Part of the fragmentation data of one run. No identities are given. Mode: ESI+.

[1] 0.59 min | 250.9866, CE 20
# m/e  Relative
196.9639  49
223.9737  100
241.9864  73
250.9852  44

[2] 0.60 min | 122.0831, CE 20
# m/e  Relative
122.0950  100

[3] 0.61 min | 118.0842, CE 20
# m/e  Relative
72.0804  100

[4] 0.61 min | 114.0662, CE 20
# m/e  Relative
70.0650  100
114.0658  92

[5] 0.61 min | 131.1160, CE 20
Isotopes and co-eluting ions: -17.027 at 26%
# m/e  Relative
86.0961  100

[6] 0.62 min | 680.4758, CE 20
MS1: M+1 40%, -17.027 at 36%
# m/e  Relative
607.3944  25
608.3964  11
663.4541  100
664.4599  50
665.4587  12

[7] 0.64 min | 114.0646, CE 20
# m/e  Relative
70.0655  85
114.0655  100

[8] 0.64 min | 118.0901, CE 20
# m/e  Relative
72.0809  100

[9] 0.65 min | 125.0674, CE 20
# m/e  Relative
125.0696  100

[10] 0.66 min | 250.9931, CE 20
# m/e  Relative
196.9625  58
223.9745  100
241.9859  77

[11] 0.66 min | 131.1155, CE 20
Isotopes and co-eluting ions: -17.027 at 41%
# m/e  Relative
86.0962  100

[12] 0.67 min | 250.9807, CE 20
# m/e  Relative
196.9643  70
223.9740  100
241.9859  93

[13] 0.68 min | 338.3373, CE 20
# m/e  Relative
338.3404  100

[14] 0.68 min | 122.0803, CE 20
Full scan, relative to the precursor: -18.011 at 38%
# m/e  Relative
122.0949  100

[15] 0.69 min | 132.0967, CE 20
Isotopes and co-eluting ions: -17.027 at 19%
# m/e  Relative
72.0443  38
86.0961  100
89.0702  50

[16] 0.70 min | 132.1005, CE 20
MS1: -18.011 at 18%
# m/e  Relative
86.0959  100

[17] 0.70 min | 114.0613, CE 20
# m/e  Relative
70.0655  89
114.0652  100

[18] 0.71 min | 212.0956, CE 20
# m/e  Relative
212.0947  100

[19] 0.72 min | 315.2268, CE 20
# m/e  Relative
91.0542  100
149.0209  34

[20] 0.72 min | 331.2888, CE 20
# m/e  Relative
91.0541  100
149.0210  34

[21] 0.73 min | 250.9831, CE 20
# m/e  Relative
196.9634  60
223.9754  100
241.9867  84
250.9863  60

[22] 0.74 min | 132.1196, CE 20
# m/e  Relative
86.0965  100

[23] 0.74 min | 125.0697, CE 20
# m/e  Relative
125.0692  100

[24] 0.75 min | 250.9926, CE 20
# m/e  Relative
196.9637  95
223.9756  96
241.9871  100

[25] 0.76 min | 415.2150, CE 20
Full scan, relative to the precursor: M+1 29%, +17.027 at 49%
# m/e  Relative
119.0835  100

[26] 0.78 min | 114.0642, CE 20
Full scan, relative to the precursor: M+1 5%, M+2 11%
# m/e  Relative
70.0646  100
114.0652  96

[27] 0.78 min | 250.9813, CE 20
# m/e  Relative
196.9636  64
223.9745  100
241.9853  87

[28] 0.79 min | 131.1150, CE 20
# m/e  Relative
86.0961  100

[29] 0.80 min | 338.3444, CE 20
# m/e  Relative
90.0559  96
338.3443  100

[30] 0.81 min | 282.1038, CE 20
# m/e  Relative
73.0282  100

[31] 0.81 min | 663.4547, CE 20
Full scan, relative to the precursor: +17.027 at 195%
# m/e  Relative
663.4592  100

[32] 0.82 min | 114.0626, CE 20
# m/e  Relative
70.0646  100

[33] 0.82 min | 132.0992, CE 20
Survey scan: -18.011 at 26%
# m/e  Relative
86.0965  100

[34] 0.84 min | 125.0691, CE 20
# m/e  Relative
84.0445  92
125.0697  100

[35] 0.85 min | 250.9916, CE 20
# m/e  Relative
196.9626  90
223.9747  83
241.9862  100
250.9880  56

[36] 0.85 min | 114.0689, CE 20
# m/e  Relative
70.0647  100
114.0663  84

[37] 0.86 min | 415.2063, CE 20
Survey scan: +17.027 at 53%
# m/e  Relative
119.0846  100

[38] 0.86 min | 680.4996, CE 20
# m/e  Relative
607.3900  21
608.3981  8
663.4532  100
664.4605  37
665.4640  10

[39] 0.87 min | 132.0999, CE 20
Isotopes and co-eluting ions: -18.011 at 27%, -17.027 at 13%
# m/e  Relative
86.0961  100

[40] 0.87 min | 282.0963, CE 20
# m/e  Relative
73.0283  100
282.1005  87

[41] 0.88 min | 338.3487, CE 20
# m/e  Relative
338.3415  100

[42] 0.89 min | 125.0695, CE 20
# m/e  Relative
84.0444  66
125.0695  100

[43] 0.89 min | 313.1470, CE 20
# m/e  Relative
91.0538  100
149.0198  29
311.2009  37

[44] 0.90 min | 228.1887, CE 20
# m/e  Relative
81.0698  77
95.0857  100
109.1006  74

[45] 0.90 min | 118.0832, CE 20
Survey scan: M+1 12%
# m/e  Relative
72.0805  100

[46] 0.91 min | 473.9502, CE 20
# m/e  Relative
114.0653  100

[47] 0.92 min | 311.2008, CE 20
# m/e  Relative
91.0539  100
149.0204  38
311.2026  38

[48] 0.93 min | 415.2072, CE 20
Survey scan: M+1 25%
# m/e  Relative
119.0841  100

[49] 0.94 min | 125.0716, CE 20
# m/e  Relative
125.0699  100

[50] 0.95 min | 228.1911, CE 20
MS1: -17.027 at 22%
# m/e  Relative
83.0852  67
95.0849  100
109.1011  100

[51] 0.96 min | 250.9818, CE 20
# m/e  Relative
196.9638  44
223.9744  100
241.9868  87

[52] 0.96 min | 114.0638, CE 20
# m/e  Relative
70.0647  98
114.0659  100

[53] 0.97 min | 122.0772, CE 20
# m/e  Relative
122.0947  100

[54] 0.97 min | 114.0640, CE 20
# m/e  Relative
70.0643  54
114.0658  100

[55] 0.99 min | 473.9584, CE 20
# m/e  Relative
473.9597  100

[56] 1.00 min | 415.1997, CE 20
# m/e  Relative
119.0836  100

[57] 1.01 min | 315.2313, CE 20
# m/e  Relative
91.0542  100
149.0208  38
315.2303  49

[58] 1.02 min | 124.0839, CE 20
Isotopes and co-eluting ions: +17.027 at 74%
# m/e  Relative
122.0943  100

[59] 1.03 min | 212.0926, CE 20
# m/e  Relative
212.0938  100

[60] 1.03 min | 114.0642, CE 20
# m/e  Relative
70.0650  95
114.0653  100

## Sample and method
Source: Homo sapiens
Acquired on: Bruker Impact II QqTOF
Clinical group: compensated NAFLD-related cirrhosis
Method: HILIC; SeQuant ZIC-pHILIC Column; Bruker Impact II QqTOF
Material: serum
Sample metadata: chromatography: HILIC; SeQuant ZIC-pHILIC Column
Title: Cirrhosis-related metabolomics study
